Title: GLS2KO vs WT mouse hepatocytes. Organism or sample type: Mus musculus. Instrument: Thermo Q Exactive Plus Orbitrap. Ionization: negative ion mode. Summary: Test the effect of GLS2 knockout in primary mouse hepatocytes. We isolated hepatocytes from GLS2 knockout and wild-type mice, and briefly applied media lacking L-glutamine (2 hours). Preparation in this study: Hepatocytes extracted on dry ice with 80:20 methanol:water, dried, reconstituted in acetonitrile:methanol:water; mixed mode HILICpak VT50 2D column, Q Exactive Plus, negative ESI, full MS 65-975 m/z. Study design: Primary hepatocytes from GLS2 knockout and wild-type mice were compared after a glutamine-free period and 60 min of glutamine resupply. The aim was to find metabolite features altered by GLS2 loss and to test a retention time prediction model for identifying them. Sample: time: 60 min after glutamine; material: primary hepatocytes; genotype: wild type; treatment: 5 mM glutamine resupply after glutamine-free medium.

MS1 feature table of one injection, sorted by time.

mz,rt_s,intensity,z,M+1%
126.7603,3,6.4e4,-,-
126.9254,6,9.4e4,-,-
126.8846,6,7.8e4,-,-
226.8308,6,7.4e4,-,-
126.8852,9,9.1e4,-,-
126.9247,10,8.4e4,-,-
473.8670,13,9.0e4,-,-
426.6949,13,7.9e4,-,-
126.8858,13,6.7e4,-,-
126.9258,14,6.6e4,-,-
99.0498,16,4.6e4,-,-
126.8581,19,5.2e4,-,-
323.9724,21,1.6e5,-,-
356.8978,21,1.6e5,1,5
316.7400,21,1.4e5,-,-
242.0651,21,1.1e5,-,-
126.9521,21,6.6e4,-,-
98.8486,21,4.8e4,-,-
127.6022,23,4.7e4,-,-
126.2138,23,4.7e4,-,-
126.9512,25,4.6e4,-,-
126.8587,26,5.0e4,-,-
298.8079,27,6.3e4,-,-
127.0521,28,1.5e5,-,-
126.5564,30,5.3e4,-,-
100.9611,30,4.3e4,-,-
142.0512,31,4.4e4,-,-
126.9250,39,1.0e5,-,-
126.8849,39,8.7e4,-,-
126.9519,39,5.8e4,-,-
69.0096,40,1.2e5,-,-
72.9933,40,9.3e4,-,-
217.8363,40,6.3e4,-,-
126.9251,43,8.5e4,-,-
127.0522,44,2.0e5,-,-
126.9515,44,6.5e4,-,-
126.8868,44,4.8e4,-,-
224.9035,45,1.3e5,-,-
250.8408,45,1.1e5,-,-
126.8856,45,7.5e4,-,-
126.9257,45,6.8e4,-,-
126.8585,46,5.7e4,-,-
126.8849,47,7.2e4,-,-
126.2137,50,5.2e4,-,-
127.6023,51,5.2e4,-,-
341.9232,53,1.2e5,-,-
99.0498,53,5.0e4,-,-
98.8486,57,4.8e4,-,-
126.8583,61,5.9e4,-,-
127.0517,62,2.6e5,-,-
126.7593,62,1.6e5,-,-
69.0096,62,1.2e5,1,2
126.9524,63,5.8e4,-,-
126.9516,65,5.8e4,-,-
126.8854,66,7.0e4,-,-
69.0096,67,1.1e5,-,-
126.8845,67,6.3e4,-,-
126.9249,68,7.9e4,-,-
126.8855,70,9.5e4,-,-
126.7589,71,2.5e5,-,-
126.7601,72,1.0e5,-,-
126.8848,72,7.9e4,-,-
126.9518,72,5.2e4,-,-
69.0096,73,1.2e5,-,-
72.9933,73,9.3e4,-,-
126.9252,74,9.1e4,-,-
126.2138,79,5.0e4,-,-
127.6024,79,5.0e4,-,-
126.8855,81,5.3e4,-,-
98.8486,82,7.5e4,-,-
215.8381,83,1.5e5,-,-
126.8585,83,1.2e5,-,-
69.0096,83,1.0e5,-,-
239.0601,83,4.2e4,-,-
99.0498,86,9.6e4,-,-
802.5651,86,8.3e4,1,50
75.0754,86,5.4e4,-,-
127.2547,87,6.1e4,-,-
126.8592,88,1.0e5,-,-
190.8852,88,7.9e4,-,-
85.0046,88,1.4e5,-,-
126.9521,88,1.3e5,-,-
126.5565,88,6.6e4,-,-
126.8583,89,1.1e5,-,-
242.0653,89,8.6e4,-,-
119.0353,91,1.3e5,-,-
72.9933,91,1.2e5,-,-
165.0197,91,1.0e5,-,-
131.0352,91,5.4e4,-,-
144.0669,92,2.5e5,1,7
564.3333,92,1.9e5,1,26
452.2797,92,1.5e5,-,-
568.3647,92,1.4e5,-,-
362.7154,92,1.2e5,-,-
158.0826,92,1.1e5,-,-
360.7158,92,1.1e5,-,-
229.1199,92,1.1e5,-,-
187.1092,92,1.1e5,-,-
96.9603,92,9.6e4,-,-
186.0776,92,9.3e4,-,-
524.2792,92,9.2e4,-,-
188.0933,92,7.0e4,-,-
145.0509,92,6.7e4,-,-
242.9902,92,6.6e4,-,-
100.9611,92,6.3e4,-,-
566.3492,92,5.2e4,-,-
214.1090,92,5.1e4,-,-
228.9946,92,5.0e4,-,-
143.0829,92,4.9e4,-,-
74.0249,92,4.4e4,-,-
161.0458,92,4.2e4,-,-
210.8669,93,1.9e5,-,-
128.0355,93,8.1e4,-,-
584.8081,95,2.9e5,-,-
380.8448,95,2.8e5,-,-
532.7929,95,2.0e5,-,-
600.7816,95,1.9e5,-,-
668.7706,95,1.6e5,-,-
298.8811,95,1.4e5,-,-
736.7594,95,1.2e5,-,-
518.8170,95,1.1e5,-,-
450.8304,95,1.1e5,-,-
752.7351,95,8.7e4,-,-
586.8060,95,8.6e4,-,-
820.7217,95,7.7e4,-,-
464.8061,95,7.5e4,-,-
602.7794,95,7.5e4,-,-
214.9195,95,4.8e4,-,-
113.1083,96,2.3e5,-,-
652.7967,96,1.8e5,-,-
720.7853,96,1.2e5,-,-
804.7476,96,7.4e4,-,-
654.7948,96,5.2e4,-,-
872.7369,96,5.0e4,-,-
636.8232,97,2.8e5,1,14
704.8119,97,2.0e5,1,11
772.8010,97,1.6e5,1,20
788.7748,97,1.1e5,-,-
113.0020,97,6.3e4,-,-
856.7632,97,5.9e4,-,-
924.7498,97,4.1e4,-,-
688.8382,98,2.8e5,1,11
112.9687,98,1.3e5,-,-
840.7899,98,9.1e4,1,31
908.7754,98,6.4e4,-,-
756.8270,98,2.2e5,-,-
824.8134,98,1.6e5,1,24
113.0024,98,1.2e5,-,-
892.8023,98,9.4e4,1,28
714.8448,98,5.3e4,-,-
181.9768,99,2.2e5,-,-
521.9144,99,1.5e5,-,-
774.8471,99,1.1e5,1,31
748.8404,99,8.5e4,1,30
112.9466,99,7.6e4,-,-
84.9909,99,6.6e4,-,-
706.8579,99,6.0e4,-,-
850.8230,99,5.7e4,1,43
884.8158,99,5.4e4,-,-
112.9688,100,1.2e5,-,-
454.9282,100,7.4e4,-,-
816.8264,100,7.1e4,1,39
782.8337,100,7.0e4,1,44
182.9777,102,8.0e4,-,-
113.2796,102,4.1e4,-,-
113.5708,103,6.1e4,-,-
112.9691,104,1.1e5,-,-
248.5595,104,8.9e4,-,-
249.3617,104,7.3e4,-,-
316.3718,104,5.4e4,2,21
180.7244,104,5.1e4,-,-
317.5246,104,4.8e4,-,-
181.2223,104,4.4e4,-,-
808.8395,105,2.4e5,-,-
792.8659,105,2.1e5,1,17
876.8285,105,1.3e5,1,29
673.8674,105,5.8e4,1,51
113.5714,105,5.7e4,-,-
113.0030,106,1.2e5,-,-
860.8549,106,1.1e5,-,-
766.8601,106,1.1e5,-,-
800.8532,106,9.6e4,-,-
698.8708,106,9.2e4,-,-
732.8642,106,9.2e4,1,22
944.8171,106,7.2e4,-,-
834.8462,106,6.1e4,1,25
522.9155,106,6.0e4,-,-
112.9681,106,5.8e4,-,-
902.8346,106,4.1e4,1,26
113.0250,106,7.1e4,-,-
758.8727,106,5.5e4,-,-
113.0031,107,6.5e4,-,-
112.8639,108,1.1e5,-,-
928.8403,108,6.5e4,-,-
690.8843,108,5.3e4,-,-
725.8803,108,5.3e4,-,-
868.8418,108,5.0e4,1,31
113.0248,108,4.2e4,-,-
248.5587,109,4.5e4,-,-
113.0253,110,5.5e4,-,-
69.0096,113,9.7e4,-,-
910.8215,116,4.5e4,1,27
69.0095,117,1.1e5,-,-
809.8420,117,4.6e4,-,-
884.8152,117,4.2e4,1,41
842.8355,118,1.0e5,-,-
112.0520,118,6.6e4,-,-
636.8231,118,4.6e4,-,-
316.7401,120,5.7e4,-,-
112.8631,121,1.8e5,1,3
113.1094,121,9.0e4,-,-
534.8304,123,5.3e4,-,-
249.3619,123,4.2e4,-,-
704.8119,123,4.4e4,-,-
772.8007,123,4.2e4,-,-
398.8561,124,1.1e5,1,9
330.8682,124,1.1e5,-,-
278.9716,124,5.7e4,-,-
210.8669,124,5.0e4,-,-
262.8803,125,1.7e5,-,-
142.9964,125,1.7e5,-,-
102.9571,126,4.9e4,-,-
113.0022,126,4.2e4,-,-
466.8434,127,7.5e4,-,-
92.0256,127,4.1e4,-,-
355.9389,129,7.4e4,-,-
292.7738,129,5.4e4,-,-
112.9691,130,6.6e4,-,-
346.9595,130,4.7e4,-,-
414.8301,130,4.3e4,-,-
485.2838,131,1.9e5,1,30
69.0096,131,1.0e5,-,-
228.9946,131,8.0e4,-,-
112.0520,131,6.2e4,-,-
187.1093,131,6.2e4,-,-
135.0455,131,5.0e4,-,-
250.1453,131,6.2e4,1,23
113.1085,132,2.2e5,-,-
732.8645,132,7.9e4,-,-
766.8598,132,7.6e4,1,20
800.8534,132,7.5e4,-,-
149.9948,132,7.4e4,-,-
113.0027,132,4.8e4,-,-
868.8420,132,4.2e4,1,19
127.0512,133,1.1e5,-,-
834.8463,133,4.7e4,1,18
698.8709,133,4.2e4,-,-
112.8631,134,2.8e5,-,-
126.7591,134,1.6e5,-,-
341.9233,134,9.7e4,-,-
113.1093,135,1.2e5,-,-
112.9696,135,6.0e4,-,-
127.0523,135,5.2e4,-,-
113.0249,135,4.5e4,-,-
113.0033,135,4.2e4,-,-
102.0563,138,6.0e4,-,-
327.2339,138,1.9e5,1,24
362.7154,138,1.3e5,-,-
85.0045,140,1.1e5,-,-
126.7600,140,5.0e4,-,-
303.2338,141,5.2e4,1,24
360.7157,142,1.4e5,-,-
121.0298,142,9.2e4,1,9
327.9074,147,2.7e5,-,-
100.9463,147,2.6e5,-,-
371.9339,147,1.8e5,-,-
279.2335,147,5.2e4,1,19
112.0519,147,4.8e4,-,-
103.0403,147,2.3e5,-,-
85.0045,147,1.1e5,-,-
69.0096,147,1.0e5,-,-
101.0246,147,7.3e4,-,-
83.0253,147,5.2e4,-,-
112.9469,147,4.5e4,3,27
127.0512,151,1.1e5,-,-
112.8631,153,2.4e5,1,3
69.0096,156,8.1e4,1,3
113.0025,157,6.5e4,-,-
112.8630,159,2.3e5,-,-
112.9695,159,6.2e4,-,-
113.0025,161,7.7e4,-,-
112.9691,161,5.9e4,-,-
69.0096,162,7.3e4,-,-
102.0563,162,5.6e4,-,-
113.1084,163,2.6e5,-,-
112.8633,165,1.8e5,-,-
126.7590,173,1.3e5,-,-
100.9463,173,1.3e5,-,-
114.9364,173,1.2e5,-,-
127.0511,173,1.0e5,-,-
102.0563,173,6.7e4,-,-
113.0250,173,5.8e4,-,-
111.0204,173,5.6e4,-,-
248.5595,173,5.0e4,-,-
112.0519,174,4.5e4,-,-
69.0096,176,8.6e4,-,-
127.0512,179,9.1e4,-,-
112.8638,179,9.5e4,-,-
112.9463,182,4.3e4,-,-
112.8630,183,2.9e5,1,2
113.1092,184,1.2e5,-,-
126.7600,185,4.5e4,-,-
85.0045,187,1.1e5,-,-
69.0096,187,9.3e4,-,-
112.9685,187,7.6e4,-,-
112.9691,188,6.7e4,-,-
113.0025,191,1.0e5,-,-
138.0199,191,6.4e4,-,-
113.5711,191,4.6e4,-,-
112.4049,191,4.4e4,-,-
113.1095,192,1.0e5,-,-
112.9695,192,6.5e4,-,-
113.0254,194,4.2e4,-,-
113.0028,196,5.0e4,-,-
112.9467,199,5.1e4,3,35
113.0028,199,4.1e4,-,-
84.9909,200,6.2e4,-,-
113.0028,200,6.0e4,-,-
112.8634,203,2.7e5,-,-
113.1093,203,1.4e5,-,-
112.8629,204,2.4e5,-,-
126.7590,204,7.3e4,-,-
127.0510,204,5.5e4,-,-
69.0096,206,8.1e4,-,-
113.0250,206,5.7e4,-,-
113.5713,206,5.3e4,-,-
112.4050,207,5.4e4,-,-
102.0563,211,5.6e4,-,-
112.9465,211,4.5e4,3,30
69.0096,213,7.8e4,-,-
113.1085,214,2.8e5,-,-
758.8731,214,2.7e5,1,14
385.9399,214,2.7e5,1,31
928.8405,214,2.5e5,1,16
690.8841,214,1.8e5,1,17
827.3610,214,7.6e4,-,-
793.3680,214,6.6e4,2,116
759.3750,214,6.1e4,2,60
895.3499,214,5.0e4,-,-
826.8593,215,2.1e5,1,16
894.8480,215,1.2e5,-,-
181.9768,215,1.1e5,-,-
85.0045,215,9.3e4,-,-
861.3567,215,5.3e4,2,105
101.0246,216,6.6e4,-,-
112.9462,216,5.0e4,-,-
112.8640,217,7.3e4,1,15
113.0029,219,8.8e4,-,-
112.9703,219,4.5e4,-,-
113.0022,221,7.8e4,-,-
103.0403,222,1.5e5,-,-
112.9689,222,7.0e4,-,-
249.3619,223,4.7e4,-,-
113.0032,224,6.0e4,-,-
85.0045,224,9.5e4,-,-
126.7591,226,8.7e4,-,-
112.9689,226,7.3e4,-,-
248.5594,226,5.0e4,-,-
112.4048,227,4.4e4,-,-
102.0563,227,4.3e4,-,-
85.0045,229,9.6e4,-,-
127.0511,229,7.9e4,-,-
103.0403,230,1.4e5,-,-
69.0096,230,8.6e4,-,-
725.3790,232,7.6e4,-,-
102.0563,232,5.1e4,-,-
112.9691,232,4.7e4,-,-
113.0250,233,5.1e4,-,-
85.0045,235,8.5e4,-,-
112.8630,236,2.3e5,-,-
113.1083,239,2.0e5,-,-
84.9909,239,5.2e4,-,-
112.8632,244,2.9e5,-,-
113.1093,244,2.0e5,-,-
127.0520,244,4.6e4,-,-
113.1087,246,2.3e5,-,-
69.0095,246,8.5e4,-,-
85.0045,247,1.1e5,-,-
112.9687,247,6.1e4,-,-
112.8632,249,2.8e5,-,-
113.0024,249,8.6e4,-,-
112.9691,253,6.2e4,-,-
101.0246,255,5.4e4,-,-
126.7601,255,4.5e4,-,-
113.1086,256,2.6e5,-,-
114.9364,257,1.3e5,-,-
102.0563,257,6.9e4,-,-
113.0025,257,5.8e4,-,-
112.9470,257,5.0e4,-,-
112.0519,257,5.0e4,-,-
112.9761,257,4.1e4,-,-
112.8641,259,5.8e4,-,-
112.8629,260,2.2e5,-,-
129.9759,260,5.4e4,-,-
83.0253,261,4.1e4,-,-
605.8898,266,6.9e4,1,11
401.9268,268,1.3e5,1,8
197.9637,268,8.9e4,-,-
112.8638,268,8.4e4,-,-
126.7600,268,5.4e4,-,-
